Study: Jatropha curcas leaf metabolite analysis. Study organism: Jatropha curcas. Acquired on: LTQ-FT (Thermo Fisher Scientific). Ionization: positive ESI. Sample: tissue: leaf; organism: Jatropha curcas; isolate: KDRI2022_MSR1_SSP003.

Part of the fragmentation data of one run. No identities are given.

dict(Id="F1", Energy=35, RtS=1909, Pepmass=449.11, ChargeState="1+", peaks=[(287.08, 100)])

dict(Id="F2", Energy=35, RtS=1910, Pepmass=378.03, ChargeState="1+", peaks=[(309.97, 100)])

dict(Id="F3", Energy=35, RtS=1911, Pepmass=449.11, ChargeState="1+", peaks=[(287.10, 100)])

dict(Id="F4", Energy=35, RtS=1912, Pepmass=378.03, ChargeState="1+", peaks=[(309.98, 100)])

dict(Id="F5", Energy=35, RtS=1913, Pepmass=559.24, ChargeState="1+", peaks=[(252.18, 11), (266.23, 3), (284.13, 72), (310.19, 16), (327.10, 1), (337.20, 1), (355.24, 2), (430.18, 100), (462.41, 3), (471.82, 4), (484.24, 2), (537.46, 5), (541.18, 3), (546.72, 1)])

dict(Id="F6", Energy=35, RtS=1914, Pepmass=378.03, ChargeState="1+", peaks=[(309.96, 100)])

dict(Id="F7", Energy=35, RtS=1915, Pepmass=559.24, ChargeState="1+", peaks=[(231.16, 1), (248.14, 1), (252.22, 11), (266.23, 3), (284.15, 73), (310.23, 18), (327.09, 2), (337.26, 1), (355.14, 2), (430.17, 100), (462.36, 5), (463.00, 1), (465.99, 1), (471.75, 5), (472.46, 2), (484.27, 2), (489.26, 1), (503.46, 1), (537.57, 10), (541.19, 3), (547.44, 1)])

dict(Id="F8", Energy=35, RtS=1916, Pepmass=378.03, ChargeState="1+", peaks=[(309.97, 100)])

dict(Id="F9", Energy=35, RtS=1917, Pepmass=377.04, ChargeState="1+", peaks=[(308.00, 31), (308.98, 100)])

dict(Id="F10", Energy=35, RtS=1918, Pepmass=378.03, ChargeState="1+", peaks=[(309.95, 100)])

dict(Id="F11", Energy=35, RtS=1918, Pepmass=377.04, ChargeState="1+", peaks=[(307.98, 31), (308.97, 100)])

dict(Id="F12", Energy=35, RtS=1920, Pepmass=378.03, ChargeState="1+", peaks=[(309.97, 100)])

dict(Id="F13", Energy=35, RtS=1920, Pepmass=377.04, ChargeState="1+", peaks=[(307.96, 30), (308.99, 100)])

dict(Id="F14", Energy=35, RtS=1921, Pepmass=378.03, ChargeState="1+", peaks=[(309.97, 100)])

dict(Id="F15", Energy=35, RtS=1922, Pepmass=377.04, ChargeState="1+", peaks=[(307.98, 30), (308.98, 100)])

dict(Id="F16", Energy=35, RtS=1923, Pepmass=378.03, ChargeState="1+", peaks=[(309.99, 100)])

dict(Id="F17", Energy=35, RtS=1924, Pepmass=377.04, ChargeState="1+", peaks=[(308.00, 30), (308.99, 100)])

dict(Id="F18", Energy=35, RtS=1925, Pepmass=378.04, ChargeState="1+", peaks=[(309.99, 100)])

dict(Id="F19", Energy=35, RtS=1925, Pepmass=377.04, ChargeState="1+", peaks=[(308.00, 29), (308.99, 100)])

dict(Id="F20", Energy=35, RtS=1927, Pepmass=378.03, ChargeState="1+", peaks=[(309.99, 100)])

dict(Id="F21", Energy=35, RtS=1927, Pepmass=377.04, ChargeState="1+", peaks=[(307.98, 31), (308.97, 100)])

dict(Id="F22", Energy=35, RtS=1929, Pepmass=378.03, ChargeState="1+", peaks=[(309.98, 100)])

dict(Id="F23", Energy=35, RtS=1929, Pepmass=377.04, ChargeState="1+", peaks=[(307.97, 29), (308.95, 100)])

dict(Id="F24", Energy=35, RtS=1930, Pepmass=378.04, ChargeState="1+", peaks=[(309.98, 100)])

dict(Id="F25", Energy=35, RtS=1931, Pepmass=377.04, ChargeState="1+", peaks=[(308.00, 29), (308.99, 100)])

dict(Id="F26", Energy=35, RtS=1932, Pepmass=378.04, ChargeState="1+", peaks=[(309.98, 100)])

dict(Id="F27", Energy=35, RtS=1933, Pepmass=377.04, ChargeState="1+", peaks=[(308.00, 29), (308.98, 100)])

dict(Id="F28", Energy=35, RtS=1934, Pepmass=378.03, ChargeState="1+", peaks=[(309.96, 100)])

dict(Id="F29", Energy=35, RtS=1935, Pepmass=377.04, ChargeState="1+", peaks=[(307.99, 31), (308.98, 100)])

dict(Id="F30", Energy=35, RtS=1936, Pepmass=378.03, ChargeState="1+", peaks=[(309.97, 100)])

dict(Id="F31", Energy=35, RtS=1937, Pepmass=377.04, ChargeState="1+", peaks=[(307.99, 30), (308.99, 100)])

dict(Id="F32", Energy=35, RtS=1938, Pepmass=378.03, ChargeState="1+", peaks=[(309.98, 100)])

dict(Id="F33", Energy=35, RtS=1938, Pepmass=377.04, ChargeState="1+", peaks=[(308.01, 29), (309.01, 100)])

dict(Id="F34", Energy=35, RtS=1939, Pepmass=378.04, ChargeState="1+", peaks=[(309.97, 100)])

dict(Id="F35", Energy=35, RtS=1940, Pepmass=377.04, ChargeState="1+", peaks=[(307.97, 32), (308.96, 100)])

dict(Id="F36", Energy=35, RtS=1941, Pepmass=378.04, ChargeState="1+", peaks=[(309.96, 100)])

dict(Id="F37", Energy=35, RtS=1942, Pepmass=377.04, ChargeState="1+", peaks=[(308.00, 29), (308.98, 100)])

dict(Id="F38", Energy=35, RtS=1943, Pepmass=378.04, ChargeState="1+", peaks=[(309.97, 100)])

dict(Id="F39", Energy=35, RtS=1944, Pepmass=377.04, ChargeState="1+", peaks=[(308.00, 31), (308.99, 100)])

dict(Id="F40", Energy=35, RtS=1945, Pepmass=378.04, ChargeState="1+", peaks=[(309.98, 100)])

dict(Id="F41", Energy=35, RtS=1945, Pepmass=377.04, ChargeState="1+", peaks=[(308.01, 31), (308.99, 100)])

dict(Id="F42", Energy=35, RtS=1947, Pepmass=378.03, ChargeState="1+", peaks=[(309.99, 100)])

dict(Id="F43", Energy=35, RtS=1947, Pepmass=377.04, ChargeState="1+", peaks=[(307.98, 30), (308.96, 100)])

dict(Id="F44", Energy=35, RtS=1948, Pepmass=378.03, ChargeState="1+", peaks=[(309.96, 100)])

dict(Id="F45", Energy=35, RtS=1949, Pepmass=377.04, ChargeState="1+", peaks=[(307.98, 32), (308.97, 100)])

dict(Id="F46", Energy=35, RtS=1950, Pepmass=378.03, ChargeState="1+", peaks=[(309.98, 100)])

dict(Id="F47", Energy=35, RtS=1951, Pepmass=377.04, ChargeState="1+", peaks=[(307.98, 32), (308.97, 100)])

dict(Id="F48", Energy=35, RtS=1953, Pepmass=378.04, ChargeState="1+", peaks=[(309.96, 100)])

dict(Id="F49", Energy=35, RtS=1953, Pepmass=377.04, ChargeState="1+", peaks=[(308.00, 30), (308.98, 100)])

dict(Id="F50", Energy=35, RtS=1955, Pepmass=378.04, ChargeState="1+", peaks=[(309.96, 100)])

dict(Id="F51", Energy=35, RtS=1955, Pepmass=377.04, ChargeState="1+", peaks=[(308.12, 39), (309.03, 100)])
